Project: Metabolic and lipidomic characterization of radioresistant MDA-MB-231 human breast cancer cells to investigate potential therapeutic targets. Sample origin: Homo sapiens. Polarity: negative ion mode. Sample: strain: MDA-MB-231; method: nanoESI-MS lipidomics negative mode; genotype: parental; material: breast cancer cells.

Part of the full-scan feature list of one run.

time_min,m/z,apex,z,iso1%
1.13,559.4,4.6e3,-,-
1.13,613.9,3.3e3,-,-
1.13,774.5,2.8e3,-,-
1.13,581.2,2.8e3,-,-
1.13,619.0,2.1e3,-,-
1.13,1041.7,2.1e3,-,-
1.13,538.9,4.8e3,-,-
1.13,834.8,2.6e3,-,-
1.13,624.0,2.4e3,-,-
1.13,641.4,2.4e3,-,-
1.13,623.3,2.3e3,-,-
1.13,819.7,2.2e3,-,-
1.13,649.0,2.1e3,-,-
1.13,608.3,4.6e3,-,-
1.13,557.0,4.2e3,-,-
1.13,758.1,3.7e3,-,-
1.13,579.9,2.8e3,-,-
1.13,648.0,2.0e3,-,-
1.14,609.9,5.3e3,-,-
1.14,748.6,4.2e3,1,62
1.14,790.6,4.1e3,-,-
1.14,597.4,3.0e3,-,-
1.14,837.6,3.0e3,-,-
1.14,575.6,2.9e3,-,-
1.14,835.1,2.8e3,-,-
1.14,834.0,2.5e3,-,-
1.14,638.1,2.1e3,-,-
1.14,1066.1,3.1e3,-,-
1.14,612.9,3.0e3,-,-
1.14,811.6,2.4e3,-,-
1.14,1064.2,2.3e3,-,-
1.14,758.5,4.9e3,-,-
1.14,611.3,4.3e3,-,-
1.14,580.2,3.8e3,-,-
1.14,540.2,3.2e3,-,-
1.14,1064.5,2.8e3,-,-
1.14,804.4,2.8e3,-,-
1.14,636.2,2.2e3,-,-
1.14,593.5,3.8e3,-,-
1.14,576.2,3.5e3,-,-
1.14,834.4,2.9e3,-,-
1.14,581.1,2.4e3,-,-
1.14,791.4,2.2e3,-,-
1.14,883.8,2.2e3,-,-
1.14,1042.6,2.1e3,-,-
1.15,611.6,3.4e3,-,-
1.15,558.2,3.3e3,-,-
1.15,588.9,3.3e3,-,-
1.15,816.3,3.1e3,-,-
1.15,722.6,2.9e3,-,-
1.15,776.8,2.7e3,-,-
1.15,831.3,2.4e3,-,-
1.15,592.1,5.0e3,-,-
1.15,609.6,4.3e3,-,-
1.15,626.1,4.2e3,-,-
1.15,889.8,2.8e3,-,-
1.15,766.5,2.5e3,1,67
1.15,591.5,2.4e3,-,-
1.15,1037.6,2.2e3,-,-
1.15,511.0,4.8e3,-,-
1.15,718.6,3.9e3,1,43
1.15,812.5,3.1e3,-,-
1.15,1035.6,2.7e3,-,-
1.15,832.5,2.7e3,-,-
1.15,844.4,2.4e3,1,81
1.15,792.4,2.4e3,-,-
1.15,570.3,2.3e3,-,-
1.15,638.2,2.2e3,-,-
1.15,612.1,5.2e3,-,-
1.15,591.9,4.5e3,-,-
1.15,595.4,4.3e3,-,-
1.15,569.3,3.2e3,-,-
1.15,762.3,3.0e3,1,50
1.15,549.2,2.9e3,-,-
1.15,596.9,2.5e3,-,-
1.15,837.0,2.4e3,-,-
1.15,837.6,2.3e3,-,-
1.15,764.6,2.2e3,-,-
1.15,814.5,2.2e3,-,-
1.15,548.0,2.1e3,-,-
1.15,612.6,4.0e3,-,-
1.15,1040.6,2.8e3,1,103
1.15,1014.3,2.3e3,-,-
1.15,642.1,2.2e3,-,-
1.15,841.4,2.2e3,-,-
1.15,1061.9,2.2e3,-,-
1.15,812.3,2.1e3,-,-
1.15,793.4,2.1e3,1,77
1.16,787.8,5.3e3,-,-
1.16,818.6,4.6e3,1,75
1.16,588.1,4.1e3,-,-
1.16,776.5,2.7e3,-,-
1.16,862.4,2.6e3,-,-
1.16,623.1,2.2e3,-,-
1.16,575.5,2.1e3,-,-
1.16,576.5,3.4e3,-,-
1.16,622.0,2.4e3,-,-
1.16,832.0,2.4e3,-,-
1.16,778.4,2.1e3,-,-
1.16,1012.5,2.1e3,1,69
1.16,792.7,2.1e3,-,-
1.16,789.1,4.5e3,1,68
1.16,576.1,3.8e3,-,-
1.16,745.6,2.1e3,-,-
1.16,864.6,3.9e3,-,-
1.16,719.6,3.3e3,1,38
1.16,615.5,3.2e3,-,-
1.16,597.8,3.1e3,-,-
1.16,641.9,2.6e3,-,-
1.17,596.3,5.5e3,-,-
1.17,538.3,5.5e3,-,-
1.17,757.8,3.4e3,-,-
1.17,591.2,3.1e3,-,-
1.17,722.3,2.5e3,-,-
1.17,539.8,2.4e3,-,-
1.17,1087.1,2.2e3,-,-
1.17,639.7,2.1e3,-,-
1.17,861.9,2.1e3,-,-
1.17,539.1,5.5e3,-,-
1.17,616.1,5.0e3,-,-
1.17,607.1,3.9e3,-,-
1.17,791.4,3.5e3,-,-
1.17,834.5,3.2e3,-,-
1.17,549.4,3.2e3,-,-
1.17,1065.6,3.0e3,-,-
1.17,640.0,2.9e3,-,-
1.17,809.4,2.8e3,-,-
1.17,862.6,2.8e3,-,-
1.17,1038.6,2.3e3,-,-
1.17,616.4,4.4e3,-,-
1.17,596.9,2.4e3,-,-
1.17,782.9,2.3e3,-,-
1.17,761.1,5.3e3,-,-
1.17,582.1,4.5e3,-,-
1.17,509.4,4.2e3,-,-
1.17,557.0,3.9e3,-,-
1.17,749.5,3.1e3,-,-
1.17,886.9,2.9e3,-,-
1.17,806.4,2.6e3,-,-
1.17,641.0,2.5e3,-,-
1.17,612.0,5.5e3,-,-
1.17,718.6,4.1e3,-,-
1.17,864.6,3.3e3,-,-
1.17,589.3,2.4e3,-,-
1.17,581.7,2.1e3,-,-
1.18,808.3,4.9e3,-,-
1.18,610.8,4.8e3,-,-
1.18,580.2,4.5e3,-,-
1.18,558.5,4.2e3,-,-
1.18,888.6,3.7e3,-,-
1.18,552.2,2.7e3,-,-
1.18,626.3,2.7e3,-,-
1.18,640.3,2.3e3,-,-
1.18,749.6,2.3e3,-,-
1.18,540.5,2.2e3,-,-
1.18,484.1,2.1e3,-,-
1.18,583.2,5.3e3,-,-
1.18,551.1,3.5e3,-,-
1.18,618.1,3.0e3,-,-
1.18,750.6,2.8e3,-,-
1.18,615.3,2.8e3,-,-
1.18,634.4,2.6e3,-,-
1.18,1014.3,2.3e3,1,76
1.18,1061.0,2.1e3,-,-
1.18,595.2,5.4e3,-,-
1.18,608.2,5.0e3,-,-
1.18,613.1,3.9e3,-,-
1.18,784.4,3.1e3,-,-
1.18,557.5,3.0e3,-,-
1.18,533.4,2.9e3,-,-
1.18,623.9,2.6e3,-,-
1.18,634.1,2.6e3,-,-
1.18,601.2,2.4e3,-,-
1.18,549.4,2.3e3,-,-
1.18,818.4,5.3e3,-,-
1.18,861.6,3.7e3,-,-
1.18,719.6,3.3e3,-,-
1.18,808.0,4.6e3,-,-
1.18,748.6,4.3e3,-,-
1.18,816.5,2.6e3,-,-
1.18,836.1,2.6e3,-,-
1.19,613.9,3.6e3,-,-
1.19,588.9,3.6e3,-,-
1.19,579.1,3.1e3,-,-
1.19,746.6,2.8e3,-,-
1.19,757.6,2.7e3,-,-
1.19,1066.5,2.6e3,-,-
1.19,1062.3,2.4e3,1,74
1.19,597.4,2.4e3,-,-
1.19,811.2,2.2e3,-,-
1.19,838.4,2.1e3,1,61
1.19,617.1,3.0e3,-,-
1.19,580.1,2.6e3,-,-
1.19,863.6,5.5e3,-,-
1.19,579.2,3.0e3,-,-
1.19,577.3,2.9e3,-,-
1.19,581.2,2.7e3,-,-
1.19,565.9,5.5e3,-,-
1.19,550.1,4.5e3,-,-
1.19,1068.1,2.8e3,-,-
1.19,512.0,2.5e3,-,-
1.19,631.4,2.3e3,-,-
1.20,538.1,5.1e3,-,-
1.20,511.0,4.1e3,-,-
1.20,784.0,3.8e3,-,-
1.20,597.2,3.6e3,-,-
1.20,775.6,3.2e3,-,-
1.20,615.5,3.1e3,-,-
1.20,523.0,2.2e3,-,-
1.20,716.6,2.1e3,-,-
1.20,816.4,2.1e3,-,-
1.20,578.2,5.2e3,-,-
1.20,611.3,5.2e3,-,-
1.20,790.4,4.5e3,-,-
1.20,589.6,3.4e3,-,-
1.20,634.3,3.2e3,-,-
1.20,762.4,2.6e3,-,-
1.20,1062.4,2.5e3,-,-
1.20,812.4,2.5e3,-,-
1.20,582.2,4.4e3,-,-
1.20,590.3,4.2e3,-,-
1.20,861.6,2.8e3,-,-
1.20,844.5,2.7e3,-,-
1.20,1040.1,2.4e3,-,-
1.20,1068.8,2.4e3,-,-
1.20,764.5,2.3e3,-,-
1.20,813.7,2.3e3,-,-
1.20,811.5,2.2e3,-,-
1.20,637.9,2.1e3,-,-
1.20,609.6,4.0e3,-,-
1.20,1014.6,2.8e3,-,-
1.20,631.0,2.6e3,-,-
1.20,621.1,2.2e3,-,-
1.20,511.6,3.9e3,-,-
1.20,1063.7,3.0e3,-,-
1.20,509.8,2.5e3,-,-
1.21,836.5,3.6e3,-,-
1.21,762.0,2.9e3,-,-
1.21,615.1,2.7e3,-,-
1.21,805.6,2.6e3,-,-
1.21,1067.0,2.6e3,-,-
1.21,714.6,2.1e3,-,-
1.21,748.6,4.0e3,-,-
1.21,600.1,3.9e3,-,-
1.21,552.2,3.4e3,-,-
1.21,589.2,3.0e3,-,-
1.21,821.5,2.5e3,-,-
1.21,1069.2,2.2e3,1,77
1.21,587.6,4.4e3,-,-
1.21,784.9,4.3e3,-,-
1.21,758.1,4.2e3,-,-
1.21,889.7,3.1e3,-,-
1.21,618.2,2.9e3,-,-
1.21,722.6,2.4e3,1,72
1.21,845.6,2.2e3,-,-
1.21,835.7,5.3e3,-,-
1.21,632.3,3.2e3,-,-
1.21,580.6,2.8e3,-,-
1.21,1012.4,2.6e3,-,-
1.21,804.4,2.3e3,-,-
1.21,553.1,2.2e3,-,-
1.21,595.7,3.9e3,-,-
1.21,575.9,3.6e3,-,-
1.21,508.5,3.1e3,-,-
1.21,556.3,2.5e3,-,-
1.21,1012.6,2.4e3,-,-
1.22,592.0,4.4e3,-,-
1.22,861.6,3.8e3,-,-
1.22,831.7,2.8e3,-,-
1.22,557.9,2.7e3,-,-
1.22,837.5,2.2e3,-,-
1.22,833.6,4.1e3,-,-
1.22,718.7,3.9e3,1,74
1.22,511.3,3.7e3,-,-
1.22,750.6,2.9e3,-,-
1.22,484.2,2.5e3,-,-
1.22,538.0,4.7e3,-,-
1.22,550.2,4.6e3,-,-
1.22,539.4,4.2e3,-,-
1.22,597.3,3.4e3,-,-
1.22,819.4,3.2e3,-,-
1.22,533.4,2.8e3,-,-
1.23,588.0,4.3e3,-,-
1.23,887.3,4.1e3,-,-
1.23,774.6,2.7e3,-,-
1.23,834.9,2.5e3,-,-
1.23,626.3,2.3e3,-,-
1.23,583.3,5.3e3,-,-
1.23,511.1,4.6e3,-,-
1.23,618.2,3.8e3,-,-
1.23,593.2,3.5e3,-,-
1.23,1062.5,2.9e3,-,-
1.23,1039.6,2.7e3,-,-
1.23,549.0,2.3e3,-,-
1.23,654.2,2.1e3,-,-
1.23,593.6,4.0e3,-,-
1.23,506.8,2.1e3,-,-
1.23,576.1,3.6e3,-,-
1.23,784.1,3.5e3,-,-
1.23,776.6,2.9e3,-,-
1.23,507.3,2.5e3,-,-
1.23,1065.4,2.4e3,-,-
1.23,1064.8,2.3e3,-,-
1.23,746.7,2.1e3,-,-
1.23,608.8,5.2e3,-,-
1.23,789.5,4.6e3,-,-
1.23,567.0,4.4e3,-,-
1.23,806.8,3.1e3,-,-
1.23,591.2,3.1e3,-,-
1.23,557.3,2.9e3,-,-
1.23,804.3,2.9e3,-,-
1.23,1038.5,2.8e3,-,-
1.23,833.2,2.6e3,-,-
1.23,598.4,2.5e3,-,-
1.23,883.8,2.2e3,-,-
1.24,790.5,5.1e3,1,44
1.24,862.7,3.1e3,-,-
1.24,577.3,3.0e3,-,-
1.24,746.6,2.9e3,-,-
1.24,599.9,2.7e3,1,61
1.24,1059.8,2.1e3,-,-
1.24,622.3,2.1e3,-,-
1.24,583.4,4.5e3,-,-
1.24,557.8,3.1e3,-,-
1.24,1069.1,2.3e3,-,-
1.24,636.9,2.2e3,-,-
1.24,534.2,4.0e3,-,-
1.24,639.9,2.9e3,-,-
1.24,721.5,2.6e3,-,-
1.24,539.1,5.0e3,-,-
1.24,589.0,3.9e3,-,-
1.24,775.6,3.0e3,-,-
1.24,606.3,2.9e3,-,-
1.24,805.5,2.8e3,-,-
1.24,865.7,2.1e3,-,-
1.24,807.6,5.1e3,-,-
1.24,578.3,5.1e3,-,-
1.24,590.0,4.8e3,-,-
1.24,886.6,4.5e3,-,-
1.24,579.9,3.7e3,-,-
1.24,889.6,3.3e3,-,-
1.24,552.2,3.3e3,-,-
1.24,834.4,3.3e3,-,-
1.24,792.4,3.0e3,-,-
1.24,811.5,2.2e3,-,-
1.24,1065.0,2.2e3,-,-
1.25,596.2,5.3e3,-,-
1.25,509.4,3.8e3,-,-
1.25,560.6,4.3e3,-,-
1.25,567.0,4.0e3,-,-
1.25,748.6,3.8e3,-,-
1.25,511.3,3.5e3,-,-
1.25,1067.4,2.7e3,-,-
1.25,809.7,2.7e3,-,-
1.25,622.9,2.6e3,-,-
1.25,1062.8,2.1e3,-,-
1.25,762.3,3.0e3,1,60
1.25,510.3,3.0e3,-,-
1.25,883.5,2.5e3,-,-
1.25,1065.8,2.5e3,-,-
1.25,806.6,2.4e3,-,-
1.25,773.8,2.4e3,-,-
1.25,1069.8,2.0e3,-,-
1.25,886.6,4.7e3,-,-
1.25,612.5,4.4e3,-,-
1.25,790.4,4.1e3,1,51
1.25,592.4,4.1e3,-,-
1.25,567.3,3.9e3,-,-
1.25,579.3,3.6e3,-,-
1.25,540.1,3.5e3,-,-
1.26,611.0,5.6e3,-,-
1.26,550.2,4.4e3,-,-
1.26,600.2,3.7e3,-,-
1.26,865.6,2.1e3,1,79
1.26,600.8,2.0e3,-,-
1.26,863.6,5.6e3,1,34
1.26,863.6,5.3e3,1,35
1.26,612.8,3.3e3,-,-
1.26,1066.5,3.1e3,-,-
1.26,580.6,3.0e3,-,-
1.26,805.5,2.9e3,-,-
1.26,757.6,2.9e3,-,-
1.26,806.3,2.7e3,-,-
1.26,1066.9,2.6e3,-,-
1.26,749.5,2.5e3,-,-
1.26,1062.0,2.4e3,-,-
1.26,1063.4,2.3e3,-,-
1.26,1068.4,2.2e3,-,-
1.26,807.2,4.6e3,-,-
1.26,607.0,4.4e3,-,-
1.26,593.6,4.3e3,-,-
1.26,718.5,4.0e3,-,-
1.26,614.1,3.7e3,-,-
1.26,888.4,2.5e3,-,-
1.26,1068.7,2.5e3,-,-
1.26,1041.0,2.4e3,-,-
1.26,533.8,2.4e3,-,-
1.26,620.3,2.3e3,-,-
1.26,790.4,5.6e3,1,37
1.26,598.1,3.0e3,-,-
